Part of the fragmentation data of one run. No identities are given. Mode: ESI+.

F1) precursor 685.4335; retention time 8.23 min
{"peakList": [[184.073, 1000], [685.433, 455], [339.288, 40], [553.339, 36], [441.217, 33], [264.272, 32], [169.045, 30], [552.332, 29], [480.164, 28], [168.061, 28], [609.400, 28], [125.002, 27], [311.142, 26], [86.098, 26], [237.096, 25], [356.222, 25], [355.140, 24], [151.144, 24]]}

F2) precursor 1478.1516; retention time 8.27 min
{"peakList": [[1478.151, 1000], [758.560, 434], [720.577, 279], [721.594, 250], [1476.131, 235], [772.638, 201], [759.561, 182], [772.601, 177], [746.599, 164], [773.623, 157], [752.561, 117], [780.551, 115], [781.555, 110], [771.609, 108], [732.551, 104], [734.587, 104], [780.596, 102], [747.614, 98]]}

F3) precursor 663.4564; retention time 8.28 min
{"peakList": [[495.265, 1000], [551.329, 251], [439.200, 137], [607.394, 134], [184.071, 110], [608.393, 102], [552.328, 94], [184.104, 83], [497.273, 82], [663.461, 76], [553.338, 72], [203.174, 64], [264.269, 61], [363.236, 56], [496.260, 55], [417.318, 54], [280.264, 52], [397.140, 49]]}

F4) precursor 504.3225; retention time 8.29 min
{"peakList": [[375.169, 1000], [319.110, 374], [431.230, 253], [376.173, 203], [263.045, 158], [432.232, 85], [487.298, 72], [393.179, 52], [320.109, 47], [264.053, 39], [394.181, 39], [377.182, 34], [241.075, 33], [243.075, 32], [488.290, 30], [83.088, 29], [332.312, 28], [135.116, 28]]}

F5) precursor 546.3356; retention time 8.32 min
{"peakList": [[375.170, 1000], [319.109, 447], [431.233, 226], [376.173, 210], [432.239, 100], [171.101, 80], [263.045, 78], [487.288, 65], [333.164, 48], [433.249, 48], [289.089, 46], [393.208, 46], [375.390, 44], [255.164, 40], [219.207, 37], [99.080, 36], [268.125, 36], [424.331, 35]]}

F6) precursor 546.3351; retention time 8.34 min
{"peakList": [[375.171, 1000], [319.109, 349], [431.231, 240], [376.173, 191], [184.072, 119], [393.190, 80], [263.042, 77], [320.108, 77], [487.300, 69], [209.052, 57], [340.124, 51], [432.235, 50], [161.125, 49], [182.094, 46], [105.074, 44], [502.360, 44], [541.182, 42], [474.362, 41]]}

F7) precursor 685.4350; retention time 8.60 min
{"peakList": [[685.431, 1000], [184.074, 476], [553.345, 67], [464.343, 61], [173.135, 51], [252.263, 45], [219.183, 41], [552.333, 40], [609.389, 37], [155.068, 37], [665.463, 36], [442.211, 34], [541.312, 33], [98.979, 31], [380.237, 31], [123.116, 31], [337.285, 30], [309.163, 30]]}

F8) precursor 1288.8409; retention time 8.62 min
{"peakList": [[758.567, 1000], [760.582, 447], [759.567, 348], [184.070, 199], [761.589, 138], [756.549, 64], [185.073, 55], [770.609, 52], [806.568, 44], [780.548, 38], [746.597, 35], [766.562, 34], [762.591, 30], [781.570, 30], [792.572, 30], [768.579, 28], [760.478, 27], [796.627, 26]]}

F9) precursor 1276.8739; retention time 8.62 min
{"peakList": [[746.602, 1000], [747.614, 376], [184.072, 264], [744.583, 226], [758.566, 174], [745.594, 156], [748.609, 100], [743.585, 96], [806.562, 83], [742.573, 76], [768.590, 75], [185.078, 68], [760.568, 49], [780.538, 43], [788.613, 43], [759.574, 42], [786.597, 41], [793.592, 41]]}

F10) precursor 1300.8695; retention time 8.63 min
{"peakList": [[770.605, 1000], [772.623, 964], [184.072, 831], [771.606, 667], [768.583, 454], [766.571, 300], [773.622, 296], [784.586, 182], [769.598, 145], [758.559, 125], [567.660, 119], [781.554, 118], [767.607, 116], [792.576, 112], [780.562, 112], [746.602, 104], [720.594, 91], [185.073, 90]]}

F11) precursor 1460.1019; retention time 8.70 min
{"peakList": [[758.565, 1000], [760.578, 570], [759.582, 562], [761.593, 192], [184.072, 138], [794.601, 107], [762.579, 99], [734.576, 86], [746.598, 80], [720.601, 74], [185.074, 68], [1456.173, 55], [735.582, 55], [704.563, 47], [718.564, 46], [793.593, 44], [742.569, 44], [756.578, 40]]}

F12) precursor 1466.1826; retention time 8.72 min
{"peakList": [[760.582, 1000], [1466.194, 585], [761.586, 414], [184.072, 349], [758.556, 332], [720.587, 275], [766.569, 236], [759.578, 235], [762.584, 227], [1463.156, 194], [1464.179, 194], [746.593, 184], [747.600, 174], [721.584, 169], [742.583, 156], [734.563, 156], [735.578, 146], [1464.106, 133]]}

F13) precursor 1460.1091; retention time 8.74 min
{"peakList": [[758.567, 1000], [760.583, 534], [759.570, 420], [761.597, 196], [720.592, 147], [184.073, 123], [734.565, 118], [735.575, 84], [762.596, 56], [770.612, 54], [754.547, 50], [735.534, 50], [704.564, 42], [746.574, 42], [780.561, 40], [705.589, 40], [614.596, 39], [706.555, 35]]}

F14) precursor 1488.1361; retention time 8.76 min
{"peakList": [[784.584, 1000], [758.565, 773], [760.580, 681], [734.572, 631], [785.581, 479], [786.603, 394], [788.613, 381], [184.075, 322], [759.569, 317], [720.587, 270], [761.581, 245], [735.567, 216], [787.606, 172], [782.570, 139], [789.611, 137], [746.611, 126], [721.597, 118], [783.566, 118]]}

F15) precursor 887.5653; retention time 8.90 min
{"peakList": [[627.535, 1000], [341.302, 460], [184.073, 449], [628.540, 384], [629.548, 148], [630.549, 110], [188.084, 83], [339.283, 81], [284.044, 78], [225.125, 76], [283.015, 74], [613.734, 65], [175.187, 61], [339.117, 61], [113.056, 60], [133.103, 59], [344.277, 57], [362.273, 57]]}

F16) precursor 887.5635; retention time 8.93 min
{"peakList": [[184.071, 1000], [627.535, 686], [628.538, 478], [629.548, 406], [341.302, 286], [342.309, 229], [625.525, 146], [283.019, 137], [185.072, 124], [630.540, 116], [885.541, 109], [504.327, 102], [771.628, 98], [706.591, 93], [421.268, 84], [226.155, 83], [125.073, 79], [799.533, 79]]}

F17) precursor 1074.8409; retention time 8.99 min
{"peakList": [[742.571, 1000], [743.575, 429], [740.555, 147], [184.070, 78], [744.576, 78], [756.549, 50], [683.493, 47], [816.577, 46], [782.562, 41], [749.495, 33], [806.583, 33], [792.592, 33], [732.562, 31], [780.561, 31], [745.593, 30], [766.566, 30], [781.567, 29], [307.142, 28]]}

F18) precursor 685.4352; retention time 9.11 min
{"peakList": [[685.435, 1000], [184.070, 90], [577.523, 44], [231.128, 43], [665.458, 39], [263.100, 38], [609.392, 36], [552.329, 33], [553.328, 31], [496.260, 30], [120.965, 29], [193.129, 29], [227.196, 28], [608.405, 28], [643.478, 28], [682.459, 28], [465.283, 27], [269.109, 27]]}

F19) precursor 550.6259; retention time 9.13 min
{"peakList": [[550.627, 1000], [165.092, 137], [152.140, 78], [362.160, 67], [423.167, 58], [139.117, 58], [548.353, 55], [336.178, 54], [298.353, 48], [478.327, 46], [217.055, 45], [241.198, 45], [311.286, 43], [117.965, 42], [184.074, 41], [264.258, 41], [492.339, 41], [173.990, 40]]}

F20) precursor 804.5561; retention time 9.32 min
{"peakList": [[184.073, 1000], [146.982, 206], [747.493, 163], [623.497, 155], [185.076, 108], [804.558, 97], [621.483, 97], [745.476, 86], [361.275, 71], [389.301, 70], [601.512, 60], [625.516, 58], [749.510, 56], [186.074, 55], [387.291, 39], [746.479, 38], [624.499, 37], [748.492, 31]]}

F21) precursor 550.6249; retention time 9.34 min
{"peakList": [[550.628, 1000], [376.391, 177], [377.397, 70], [97.068, 44], [300.352, 42], [361.307, 39], [376.247, 39], [283.125, 38], [135.975, 37], [492.333, 37], [298.327, 36], [299.338, 34], [326.276, 34], [296.326, 31], [138.055, 30], [133.974, 30], [184.069, 29], [548.386, 29]]}

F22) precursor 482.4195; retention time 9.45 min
{"peakList": [[482.417, 1000], [85.028, 329], [144.098, 160], [423.348, 130], [121.102, 128], [269.174, 111], [86.029, 90], [95.087, 87], [192.184, 81], [110.103, 77], [425.356, 74], [303.302, 68], [394.373, 67], [139.138, 65], [140.991, 63], [177.136, 63], [182.077, 61], [252.181, 61]]}

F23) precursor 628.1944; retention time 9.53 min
{"peakList": [[355.067, 1000], [299.057, 465], [225.039, 306], [357.066, 246], [223.062, 225], [356.070, 200], [281.052, 184], [359.028, 173], [264.268, 170], [285.009, 153], [297.090, 105], [267.009, 103], [268.985, 103], [301.058, 100], [371.105, 99], [159.069, 85], [145.099, 83], [358.073, 75]]}

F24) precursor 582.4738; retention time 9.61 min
{"peakList": [[368.351, 1000], [311.296, 408], [369.354, 204], [123.113, 128], [312.306, 94], [435.171, 81], [582.470, 71], [354.188, 68], [207.064, 66], [451.438, 64], [102.089, 62], [394.352, 57], [395.371, 56], [492.310, 54], [397.367, 54], [291.163, 51], [440.343, 48], [370.360, 48]]}

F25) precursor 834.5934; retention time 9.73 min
{"peakList": [[492.477, 1000], [184.073, 690], [264.267, 463], [493.478, 345], [236.237, 319], [816.582, 185], [474.466, 182], [832.585, 145], [265.273, 140], [146.980, 95], [282.278, 78], [817.589, 74], [649.516, 69], [462.469, 68], [475.470, 64], [494.483, 63], [237.242, 61], [252.266, 58]]}

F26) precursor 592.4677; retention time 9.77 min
{"peakList": [[184.073, 1000], [104.108, 839], [592.464, 745], [125.002, 177], [86.095, 133], [361.191, 74], [202.115, 71], [590.448, 53], [123.077, 52], [375.316, 52], [377.199, 52], [185.082, 49], [207.209, 49], [219.099, 48], [309.333, 47], [111.082, 47], [589.510, 46], [295.065, 44]]}

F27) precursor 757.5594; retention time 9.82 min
{"peakList": [[184.073, 1000], [185.077, 49], [757.557, 33], [613.553, 27]]}

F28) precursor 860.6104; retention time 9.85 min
{"peakList": [[518.491, 1000], [262.251, 860], [184.073, 832], [519.494, 313], [263.254, 193], [842.603, 162], [501.483, 156], [185.075, 137], [280.261, 123], [843.601, 108], [500.482, 103], [520.503, 98], [860.611, 82], [264.261, 74], [857.711, 69], [146.979, 63], [681.530, 47], [129.052, 41]]}

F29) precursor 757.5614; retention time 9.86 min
{"peakList": [[184.073, 1000], [185.076, 51], [613.554, 35], [757.555, 30]]}

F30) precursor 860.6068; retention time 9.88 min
{"peakList": [[518.493, 1000], [184.073, 907], [262.253, 812], [519.494, 464], [842.603, 242], [500.482, 234], [280.261, 163], [250.255, 85], [520.511, 82], [501.487, 81], [860.609, 80], [185.076, 78], [843.597, 65], [264.270, 60], [502.484, 59], [263.258, 55], [680.547, 55], [857.720, 53]]}

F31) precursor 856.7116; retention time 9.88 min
{"peakList": [[184.073, 1000], [518.493, 272], [262.250, 188], [500.479, 54], [854.694, 50], [185.075, 48], [519.495, 45], [856.708, 40], [842.605, 37], [853.671, 29], [250.254, 27], [263.257, 26], [146.980, 23], [488.483, 22]]}

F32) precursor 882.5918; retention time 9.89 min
{"peakList": [[184.073, 1000], [882.579, 203], [185.075, 155], [879.679, 68], [878.703, 61], [880.712, 55], [627.505, 41], [627.539, 41], [742.571, 40], [173.119, 39], [612.438, 38], [750.518, 38], [147.121, 37], [880.600, 36], [305.979, 34], [505.363, 34], [811.593, 34], [184.118, 32]]}

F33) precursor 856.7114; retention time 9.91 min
{"peakList": [[184.073, 1000], [518.491, 120], [185.076, 109], [262.254, 99], [856.713, 62], [264.271, 62], [854.688, 60], [842.601, 42], [500.478, 36], [146.982, 35], [280.263, 25], [671.481, 24], [263.252, 23], [854.612, 22], [853.680, 21], [519.504, 21]]}

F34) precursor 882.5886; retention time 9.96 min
{"peakList": [[184.074, 1000], [882.594, 183], [879.704, 103], [185.080, 76], [627.537, 64], [123.077, 55], [542.497, 53], [391.380, 51], [235.242, 51], [153.128, 48], [880.708, 48], [879.460, 46], [878.673, 45], [822.513, 44], [877.650, 44], [283.259, 42], [712.515, 42], [722.473, 42]]}

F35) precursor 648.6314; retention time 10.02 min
{"peakList": [[264.270, 1000], [646.495, 185], [282.274, 175], [632.632, 171], [284.298, 165], [645.485, 157], [630.622, 72], [265.275, 68], [252.261, 65], [264.326, 64], [255.114, 62], [612.613, 57], [302.301, 55], [253.270, 53], [321.200, 53], [223.124, 52], [283.271, 50], [278.110, 46]]}

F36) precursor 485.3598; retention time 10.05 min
{"peakList": [[375.210, 1000], [319.142, 864], [263.085, 401], [485.355, 340], [431.268, 210], [376.210, 170], [309.264, 104], [178.135, 91], [264.083, 81], [96.087, 78], [326.291, 78], [127.078, 76], [268.294, 73], [221.121, 70], [193.081, 69], [382.357, 69], [187.148, 63], [468.360, 62]]}

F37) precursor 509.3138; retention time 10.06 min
{"peakList": [[509.311, 1000], [184.082, 119], [325.160, 77], [123.079, 70], [86.096, 61], [278.106, 57], [122.102, 55], [178.131, 55], [507.254, 54], [279.191, 53], [388.224, 53], [266.239, 48], [252.265, 46], [483.261, 44], [202.103, 43], [267.119, 43], [256.253, 41], [319.145, 39]]}

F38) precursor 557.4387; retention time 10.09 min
{"peakList": [[557.437, 1000], [201.039, 104], [123.041, 101], [225.054, 81], [411.953, 80], [281.260, 79], [297.152, 77], [555.423, 76], [365.199, 75], [219.131, 74], [253.101, 67], [502.237, 66], [97.062, 65], [178.112, 65], [279.157, 64], [311.294, 63], [360.269, 58], [410.296, 54]]}

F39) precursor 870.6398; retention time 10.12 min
{"peakList": [[184.073, 1000], [813.573, 177], [870.631, 155], [811.570, 135], [185.080, 73], [812.582, 57], [104.110, 54], [809.620, 52], [121.099, 48], [146.984, 48], [86.096, 47], [464.377, 46], [411.745, 44], [814.594, 42], [685.525, 42], [197.075, 40], [397.118, 40], [357.195, 38]]}

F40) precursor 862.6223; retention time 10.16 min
{"peakList": [[184.074, 1000], [185.078, 114], [860.616, 95], [858.595, 94], [305.980, 81], [794.595, 81], [862.630, 74], [675.529, 63], [666.508, 59], [264.267, 57], [802.521, 53], [133.083, 47], [692.578, 44], [302.309, 42], [491.259, 40], [604.660, 40], [732.509, 40], [322.022, 39]]}

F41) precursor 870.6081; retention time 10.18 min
{"peakList": [[184.072, 1000], [870.596, 446], [813.568, 161], [185.075, 100], [812.571, 88], [811.560, 74], [809.533, 47], [814.596, 44], [285.065, 43], [867.614, 41], [86.096, 40], [486.475, 37], [186.079, 36], [312.341, 35], [97.102, 35], [169.194, 34], [146.987, 33], [774.588, 30]]}

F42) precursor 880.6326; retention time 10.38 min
{"peakList": [[184.073, 1000], [556.524, 443], [538.519, 233], [877.690, 122], [539.519, 122], [878.691, 94], [557.530, 80], [318.317, 56], [147.115, 49], [263.975, 48], [206.138, 47], [699.520, 47], [593.222, 43], [282.268, 41], [281.177, 41], [491.257, 40], [540.525, 40], [283.289, 39]]}

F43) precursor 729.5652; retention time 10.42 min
{"peakList": [[184.072, 1000], [339.289, 837], [337.271, 244], [340.291, 171], [363.289, 156], [587.541, 111], [392.290, 103], [390.274, 101], [338.277, 99], [362.278, 74], [364.261, 69], [135.116, 61], [307.295, 56], [364.290, 46], [294.319, 44], [305.287, 44], [585.524, 42], [589.559, 40]]}

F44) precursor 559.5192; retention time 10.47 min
{"peakList": [[559.514, 1000], [211.092, 128], [138.098, 93], [485.397, 86], [256.227, 82], [271.118, 82], [202.040, 79], [503.402, 78], [557.375, 76], [209.073, 75], [311.299, 73], [161.103, 71], [184.075, 69], [135.084, 67], [542.453, 66], [198.216, 65], [147.118, 64], [163.074, 64]]}

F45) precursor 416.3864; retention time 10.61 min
{"peakList": [[416.383, 1000], [151.095, 143], [135.081, 139], [150.090, 111], [242.992, 97], [133.105, 96], [109.100, 91], [123.079, 87], [151.146, 82], [209.071, 80], [102.063, 78], [273.117, 78], [275.995, 76], [152.107, 69], [325.228, 59], [327.224, 59], [137.056, 57], [207.136, 56]]}

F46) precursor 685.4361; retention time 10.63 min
{"peakList": [[685.437, 1000], [250.253, 355], [184.074, 199], [664.455, 121], [264.265, 118], [683.499, 107], [252.261, 96], [441.208, 94], [179.116, 82], [293.102, 82], [87.073, 77], [120.088, 76], [507.570, 76], [123.082, 75], [325.164, 74], [506.486, 73], [155.127, 72], [178.098, 72]]}

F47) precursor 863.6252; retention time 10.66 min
{"peakList": [[184.074, 1000], [520.510, 802], [264.266, 629], [521.514, 344], [265.272, 250], [503.492, 138], [282.281, 136], [844.627, 130], [502.500, 125], [146.983, 107], [860.615, 96], [503.524, 85], [845.615, 85], [522.511, 71], [305.991, 68], [859.604, 62], [505.553, 52], [846.625, 51]]}

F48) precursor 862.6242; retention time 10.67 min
{"peakList": [[264.268, 1000], [520.507, 846], [184.073, 505], [521.511, 422], [844.616, 183], [265.270, 176], [282.279, 151], [502.493, 128], [676.537, 81], [146.983, 79], [799.518, 74], [503.499, 69], [860.601, 66], [185.077, 65], [504.504, 62], [675.547, 60], [522.514, 55], [859.603, 50]]}

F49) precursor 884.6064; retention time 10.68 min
{"peakList": [[884.607, 1000], [184.076, 340], [714.552, 71], [828.558, 55], [347.270, 49], [185.075, 49], [322.018, 47], [460.323, 46], [818.582, 46], [263.240, 45], [819.589, 45], [125.000, 44], [758.511, 44], [881.745, 42], [555.228, 41], [671.543, 40], [882.621, 40], [862.464, 39]]}

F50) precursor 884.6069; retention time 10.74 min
{"peakList": [[884.607, 1000], [184.071, 63], [559.530, 9], [123.040, 9], [881.641, 9], [701.554, 8], [313.018, 8], [473.436, 8], [881.721, 8], [283.019, 8], [744.587, 8], [603.533, 7], [283.996, 7], [253.272, 7], [641.494, 7], [268.010, 7], [851.667, 7], [185.079, 6]]}

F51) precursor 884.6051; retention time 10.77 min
{"peakList": [[884.606, 1000], [184.074, 60], [177.094, 10], [827.560, 8], [881.728, 8], [240.131, 7], [825.540, 7], [199.092, 7], [601.314, 7], [124.083, 7], [882.619, 7], [269.233, 7], [163.035, 6], [283.026, 6], [836.954, 6], [882.576, 6], [772.625, 6], [497.430, 6]]}

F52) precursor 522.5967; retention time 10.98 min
{"peakList": [[522.596, 1000], [184.071, 250], [219.097, 146], [217.125, 119], [314.163, 116], [160.040, 99], [125.132, 99], [207.135, 92], [109.024, 83], [431.315, 83], [219.208, 81], [251.083, 77], [123.038, 75], [158.101, 74], [260.147, 72], [249.102, 67], [122.072, 66], [481.281, 61]]}

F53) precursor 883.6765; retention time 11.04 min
{"peakList": [[453.333, 1000], [454.336, 281], [187.036, 137], [432.359, 32], [184.071, 31], [455.343, 30], [431.353, 24]]}

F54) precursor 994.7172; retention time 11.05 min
{"peakList": [[994.718, 1000], [992.715, 219], [451.393, 85], [816.608, 75], [355.061, 73], [184.076, 72], [355.105, 71], [426.263, 71], [740.536, 64], [449.281, 63], [849.456, 61], [239.102, 61], [359.023, 61], [792.576, 57], [380.050, 54], [565.401, 53], [137.062, 50], [264.264, 50]]}

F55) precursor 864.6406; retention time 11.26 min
{"peakList": [[540.533, 1000], [522.523, 798], [520.511, 632], [184.072, 521], [541.538, 466], [264.265, 422], [521.517, 333], [265.270, 321], [523.522, 288], [284.291, 168], [502.499, 143], [282.278, 134], [844.625, 113], [504.504, 106], [256.260, 90], [845.623, 87], [252.273, 82], [302.304, 81]]}

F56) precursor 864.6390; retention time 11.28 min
{"peakList": [[522.522, 1000], [540.536, 978], [520.506, 828], [264.266, 525], [184.074, 504], [541.536, 479], [521.509, 388], [523.529, 359], [844.621, 197], [284.291, 187], [502.505, 133], [265.271, 127], [542.545, 110], [862.634, 82], [864.642, 66], [703.577, 64], [185.078, 63], [845.617, 63]]}

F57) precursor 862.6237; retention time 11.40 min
{"peakList": [[540.532, 1000], [184.073, 882], [264.270, 789], [522.522, 681], [520.506, 540], [282.281, 271], [541.531, 227], [521.508, 223], [860.596, 175], [844.619, 175], [86.096, 159], [859.637, 138], [265.281, 131], [858.601, 131], [676.531, 124], [284.288, 108], [256.258, 103], [675.523, 102]]}

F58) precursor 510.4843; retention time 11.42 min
{"peakList": [[264.268, 1000], [236.236, 880], [237.238, 242], [252.265, 200], [224.236, 196], [282.275, 158], [85.027, 157], [265.268, 150], [254.245, 112], [121.105, 107], [451.370, 102], [227.123, 92], [109.100, 82], [123.118, 79], [254.277, 79], [179.106, 75], [263.120, 73], [253.276, 73]]}

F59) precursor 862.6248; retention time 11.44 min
{"peakList": [[184.073, 1000], [540.533, 824], [520.505, 779], [522.521, 683], [264.266, 477], [502.490, 324], [521.514, 201], [284.295, 195], [541.544, 186], [676.529, 181], [523.529, 160], [844.619, 152], [859.210, 152], [125.002, 111], [185.073, 110], [265.280, 108], [425.146, 104], [539.375, 102]]}

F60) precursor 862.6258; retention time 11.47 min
{"peakList": [[184.072, 1000], [520.508, 663], [264.267, 573], [522.521, 390], [540.529, 328], [521.507, 230], [844.611, 194], [265.264, 156], [846.623, 138], [823.638, 136], [523.523, 122], [284.300, 113], [845.607, 109], [146.982, 108], [676.540, 104], [859.602, 96], [248.247, 96], [225.063, 93]]}

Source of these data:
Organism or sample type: Homo sapiens
MS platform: maXis
Study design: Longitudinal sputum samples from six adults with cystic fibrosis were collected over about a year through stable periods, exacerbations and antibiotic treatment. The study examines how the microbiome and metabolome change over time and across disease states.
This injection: extract: ethyl acetate and methanol; clinical group: cystic fibrosis; material: sputum; method: Bruker maXis Impact II, C18 reversed-phase LC-MS/MS
Project: Longitudinal CF Sputum Samples
